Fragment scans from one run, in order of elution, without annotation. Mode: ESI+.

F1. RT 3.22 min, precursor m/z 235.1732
[86.0957,1.00] [125.0354,0.46] [175.1137,0.21] [192.9991,0.29] [195.0333,0.15] [210.9587,0.40] [217.1092,0.27]

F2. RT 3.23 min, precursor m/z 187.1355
[97.0478,0.14] [140.1420,0.11] [145.9276,0.11] [146.9613,0.15] [155.0661,0.14] [163.1140,1.00] [170.9831,0.13] [181.1251,0.28] [183.1232,0.10] [187.1326,0.42]

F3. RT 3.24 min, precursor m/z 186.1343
[79.0180,0.16] [84.9595,0.11] [114.9725,0.14] [125.0364,0.13] [127.0977,0.28] [143.9974,0.17] [163.1193,0.71] [169.0942,0.18] [181.1241,1.00] [186.1312,0.87]

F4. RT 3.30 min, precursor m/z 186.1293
[84.9583,0.14] [89.0407,0.14] [125.0350,0.18] [163.1146,1.00] [164.1201,0.16] [165.1261,0.17] [169.1231,0.14] [180.0146,0.18] [181.1293,0.38] [186.1279,0.73]

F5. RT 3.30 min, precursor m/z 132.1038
[86.0981,0.20] [88.0076,0.09] [109.5314,0.16] [132.1017,1.00]

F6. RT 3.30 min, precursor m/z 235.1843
[174.1175,0.78] [191.1039,0.71] [214.0032,1.00] [217.0176,0.95]

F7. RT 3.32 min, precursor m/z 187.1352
[107.0547,0.09] [146.9602,0.08] [163.1162,1.00] [164.1162,0.15] [169.1153,0.04] [181.1247,0.44] [181.9464,0.08]

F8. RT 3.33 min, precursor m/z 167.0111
[124.0952,0.20] [125.9796,0.21] [138.0507,0.23] [138.9844,0.22] [143.9966,0.39] [162.0076,1.00]

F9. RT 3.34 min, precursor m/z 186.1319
[126.0544,0.12] [127.0914,0.26] [145.0994,0.10] [153.9580,0.14] [162.0933,0.07] [163.1150,1.00] [165.1122,0.07] [181.1290,0.32] [181.9521,0.11] [186.1314,0.80]

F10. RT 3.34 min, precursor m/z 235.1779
[86.0961,0.26] [90.9781,0.08] [125.0265,0.04] [145.0460,0.04] [190.0829,0.04] [210.9563,0.08] [217.0081,0.04] [217.1497,0.08] [235.1788,1.00]

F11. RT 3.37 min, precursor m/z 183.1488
[97.9680,0.12] [141.9610,0.04] [156.1379,0.77] [157.1507,0.06] [159.9672,0.15] [160.0089,0.04] [160.9649,0.05] [165.1026,0.04] [176.9949,0.07] [183.1474,1.00]

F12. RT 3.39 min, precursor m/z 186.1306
[93.0365,0.15] [95.0158,0.10] [145.1062,0.15] [151.9561,0.12] [153.9570,0.09] [163.1123,1.00] [164.1157,0.13] [181.1255,0.27] [182.1264,0.16] [186.1316,0.92]

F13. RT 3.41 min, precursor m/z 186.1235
[75.0269,0.16] [120.0499,0.12] [125.0603,0.16] [145.1063,0.11] [146.1067,0.11] [162.9683,0.13] [163.1138,1.00] [164.1173,0.24] [177.0205,0.18] [181.1284,0.50]

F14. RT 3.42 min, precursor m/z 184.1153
[125.0307,0.18] [131.9729,0.15] [156.1353,0.23] [156.9775,0.12] [159.9662,0.33] [161.0963,0.44] [167.0973,0.13] [178.9772,0.12] [179.1106,0.35] [184.1138,1.00]

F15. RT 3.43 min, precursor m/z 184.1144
[84.9578,0.21] [95.0145,0.19] [139.9999,0.18] [143.0911,0.18] [159.9703,0.43] [161.0991,0.49] [162.0048,0.18] [163.1121,0.40] [181.1165,0.19] [184.1136,1.00]

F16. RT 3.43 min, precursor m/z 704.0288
[260.9350,0.17] [292.9897,0.11] [306.9558,0.11] [418.0255,0.14] [484.7632,0.18] [565.1606,0.11] [575.5007,0.14] [591.0073,0.16] [622.0444,0.11] [644.0146,1.00]

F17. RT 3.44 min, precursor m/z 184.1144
[84.9518,0.11] [125.0322,0.10] [127.0934,0.14] [141.9611,0.24] [143.0882,0.15] [161.0989,0.91] [161.9638,0.11] [163.1059,0.17] [167.9947,0.10] [184.1165,1.00]

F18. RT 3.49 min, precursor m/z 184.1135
[107.0561,0.09] [141.9592,0.16] [143.0959,0.14] [159.9676,0.12] [161.0984,0.58] [162.0108,0.12] [177.9517,0.10] [177.9787,0.14] [181.1235,0.26] [184.1138,1.00]

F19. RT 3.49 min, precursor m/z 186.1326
[162.0085,0.09] [162.0983,0.11] [163.1138,0.68] [164.1144,0.22] [172.0365,0.09] [180.1202,0.11] [181.1258,0.54] [181.9517,0.12] [182.1256,0.10] [186.1318,1.00]

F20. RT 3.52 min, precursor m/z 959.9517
[350.9701,0.17] [354.9547,0.14] [437.1815,0.13] [535.7071,0.15] [564.0109,0.12] [645.8169,0.14] [846.0801,0.15] [901.4141,0.18] [957.9762,0.15] [959.9644,1.00]

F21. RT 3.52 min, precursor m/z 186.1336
[94.0385,0.09] [99.0585,0.07] [125.0357,0.08] [144.9925,0.12] [150.1235,0.12] [163.1147,0.57] [164.1176,0.36] [181.1262,0.65] [182.1325,0.20] [186.1300,1.00]

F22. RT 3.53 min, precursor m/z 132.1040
[86.0952,0.35] [122.0204,0.25] [132.1006,1.00]

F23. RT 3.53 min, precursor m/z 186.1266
[115.0562,0.07] [136.9533,0.09] [140.0841,0.12] [145.1039,0.16] [162.0974,0.07] [163.1146,1.00] [164.1123,0.17] [165.1062,0.08] [169.0839,0.08] [181.1230,0.26]

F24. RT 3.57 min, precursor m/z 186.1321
[85.1050,0.14] [127.0992,0.21] [128.0939,0.09] [129.0516,0.10] [145.1077,0.27] [163.1147,1.00] [181.1288,0.33] [186.1313,0.53]

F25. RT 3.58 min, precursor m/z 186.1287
[83.0834,0.13] [85.0455,0.10] [93.0357,0.14] [103.0553,0.07] [107.0474,0.11] [145.1005,0.09] [162.0024,0.09] [163.1147,1.00] [181.1250,0.28] [186.1302,0.93]

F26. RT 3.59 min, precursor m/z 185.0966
[95.0185,0.10] [127.0897,0.16] [143.0858,0.09] [145.1030,0.12] [158.9858,0.07] [161.0957,0.17] [163.1135,1.00] [166.0635,0.10] [181.1265,0.27] [182.1333,0.08]

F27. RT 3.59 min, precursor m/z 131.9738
[86.0955,0.85] [130.1236,0.20] [131.9732,1.00]

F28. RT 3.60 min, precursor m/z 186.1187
[84.9595,0.04] [127.0951,0.12] [145.1018,0.09] [161.0936,0.04] [163.1143,1.00] [164.1162,0.14] [171.0999,0.03] [181.1250,0.20] [181.9510,0.09] [181.9734,0.03]

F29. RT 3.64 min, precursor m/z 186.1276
[107.0494,0.19] [117.0683,0.15] [121.0656,0.12] [127.0915,0.32] [140.0763,0.13] [145.1047,0.21] [163.1132,1.00] [164.1190,0.26] [181.1261,0.53] [186.1307,0.56]

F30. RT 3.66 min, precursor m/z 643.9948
[293.0914,1.00] [356.9802,0.63] [361.9058,0.71] [444.8467,0.37] [496.9065,0.80] [538.9919,0.57] [578.2224,0.51] [618.7277,0.52] [623.0728,0.45] [634.6572,0.37]

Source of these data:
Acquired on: maXis
Sample: run type: blank
Dataset: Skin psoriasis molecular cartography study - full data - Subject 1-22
